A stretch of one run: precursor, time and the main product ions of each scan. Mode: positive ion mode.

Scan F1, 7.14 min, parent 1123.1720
```text
m/z 270.1466 I 28
m/z 355.1995 I 75
m/z 454.2661 I 140
m/z 582.3184 I 18
m/z 667.3781 I 77
m/z 668.3765 I 23
m/z 752.4282 I 63
m/z 753.4378 I 31
m/z 791.4818 I 38
m/z 837.4815 I 129
m/z 838.4922 I 55
m/z 1100.7046 I 34
m/z 1101.7156 I 28
m/z 1123.1747 I 999
```

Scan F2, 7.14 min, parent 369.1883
```text
m/z 88.0770 I 72
m/z 121.0612 I 74
m/z 123.0408 I 120
m/z 138.0639 I 62
m/z 165.0540 I 62
m/z 181.0815 I 86
m/z 183.0614 I 69
m/z 209.0786 I 175
m/z 237.1093 I 136
m/z 284.2946 I 999
m/z 285.2982 I 726
m/z 366.3729 I 129
m/z 367.3767 I 148
m/z 369.1906 I 75
```

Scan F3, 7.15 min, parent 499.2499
```text
m/z 123.0417 I 999
m/z 137.0567 I 528
m/z 181.0830 I 369
m/z 193.0820 I 275
m/z 195.0978 I 423
m/z 197.0776 I 301
m/z 209.0800 I 374
m/z 211.0943 I 267
m/z 221.1131 I 254
m/z 237.1110 I 524
m/z 253.1071 I 300
m/z 255.1204 I 468
m/z 369.1896 I 249
m/z 499.2518 I 242
```

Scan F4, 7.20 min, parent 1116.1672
```text
m/z 270.1440 I 38
m/z 355.1992 I 121
m/z 440.2498 I 46
m/z 454.2669 I 140
m/z 653.3664 I 37
m/z 667.3752 I 73
m/z 752.4232 I 78
m/z 823.4634 I 37
m/z 837.4862 I 77
m/z 838.4841 I 46
m/z 908.5210 I 36
m/z 1087.6962 I 50
m/z 1108.6428 I 40
m/z 1116.1670 I 999
```

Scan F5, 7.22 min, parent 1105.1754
```text
m/z 270.1429 I 234
m/z 355.2003 I 759
m/z 356.2008 I 166
m/z 454.2663 I 988
m/z 455.2689 I 202
m/z 667.3773 I 470
m/z 668.3793 I 167
m/z 752.4322 I 501
m/z 753.4313 I 294
m/z 837.4838 I 849
m/z 838.4847 I 237
m/z 1086.6953 I 999
m/z 1087.6981 I 595
m/z 1088.6865 I 307
```

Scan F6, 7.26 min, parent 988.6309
```text
m/z 123.0423 I 9
m/z 137.0581 I 12
m/z 195.0993 I 6
m/z 197.0765 I 6
m/z 209.0782 I 6
m/z 211.0916 I 6
m/z 253.1086 I 6
m/z 255.1222 I 7
m/z 295.1499 I 6
m/z 355.1900 I 6
m/z 932.5726 I 17
m/z 933.5703 I 8
m/z 986.6127 I 129
m/z 988.6315 I 999
```

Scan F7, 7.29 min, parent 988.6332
```text
m/z 123.0418 I 20
m/z 137.0566 I 13
m/z 181.0824 I 12
m/z 193.0841 I 12
m/z 197.0775 I 19
m/z 223.0954 I 14
m/z 253.1061 I 14
m/z 295.1526 I 14
m/z 355.1978 I 17
m/z 473.2346 I 12
m/z 932.5558 I 12
m/z 933.5854 I 15
m/z 986.6182 I 315
m/z 988.6320 I 999
```

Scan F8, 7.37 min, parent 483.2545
```text
m/z 121.0617 I 389
m/z 123.0420 I 999
m/z 164.0808 I 257
m/z 181.0835 I 521
m/z 193.0823 I 253
m/z 209.0777 I 477
m/z 221.1136 I 246
m/z 223.0942 I 434
m/z 235.1319 I 292
m/z 237.1071 I 497
m/z 251.1239 I 274
m/z 255.1211 I 334
m/z 295.1504 I 346
m/z 351.1794 I 279
```

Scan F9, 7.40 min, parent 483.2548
```text
m/z 121.0630 I 504
m/z 123.0413 I 999
m/z 137.0569 I 517
m/z 177.0873 I 493
m/z 181.0824 I 756
m/z 193.0832 I 558
m/z 195.0995 I 873
m/z 197.0780 I 583
m/z 209.0780 I 524
m/z 221.1145 I 442
m/z 223.0956 I 501
m/z 237.1106 I 917
m/z 295.1520 I 663
m/z 483.2576 I 595
```

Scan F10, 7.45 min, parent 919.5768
```text
m/z 123.0403 I 16
m/z 137.0578 I 10
m/z 181.0842 I 14
m/z 195.0955 I 7
m/z 197.0792 I 19
m/z 209.0798 I 10
m/z 211.0955 I 9
m/z 237.1086 I 7
m/z 267.1204 I 7
m/z 459.2144 I 10
m/z 483.2583 I 7
m/z 863.5124 I 25
m/z 864.5139 I 15
m/z 919.5775 I 999
```

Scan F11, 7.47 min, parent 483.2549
```text
m/z 123.0423 I 999
m/z 177.0885 I 345
m/z 181.0835 I 884
m/z 193.0843 I 474
m/z 195.0993 I 443
m/z 223.0928 I 444
m/z 237.1106 I 770
m/z 253.1468 I 401
m/z 255.1222 I 416
m/z 295.1544 I 370
m/z 351.1819 I 493
m/z 353.1981 I 370
m/z 481.2473 I 362
m/z 483.2585 I 373
```

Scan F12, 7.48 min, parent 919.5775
```text
m/z 123.0401 I 9
m/z 137.0579 I 7
m/z 181.0851 I 15
m/z 195.0994 I 8
m/z 197.0777 I 12
m/z 209.0773 I 9
m/z 211.0970 I 8
m/z 237.1098 I 7
m/z 407.2382 I 6
m/z 443.2295 I 8
m/z 863.5128 I 21
m/z 864.5140 I 14
m/z 916.6050 I 8
m/z 919.5780 I 999
```

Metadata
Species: Trichoderma polysporum
Mass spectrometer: impact HD
Study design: Diverse fungal isolates were grown on a Cheerios-based medium and their extracts profiled by LC-MS/MS for GNPS molecular networking. Runs include fungal samples, medium controls, blanks and pooled QC.
Preparation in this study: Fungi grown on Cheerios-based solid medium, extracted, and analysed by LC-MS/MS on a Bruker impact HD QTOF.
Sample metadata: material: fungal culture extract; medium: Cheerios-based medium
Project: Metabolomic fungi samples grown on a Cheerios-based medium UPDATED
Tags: Metabolomic, fungi, Microbes, Cheerios
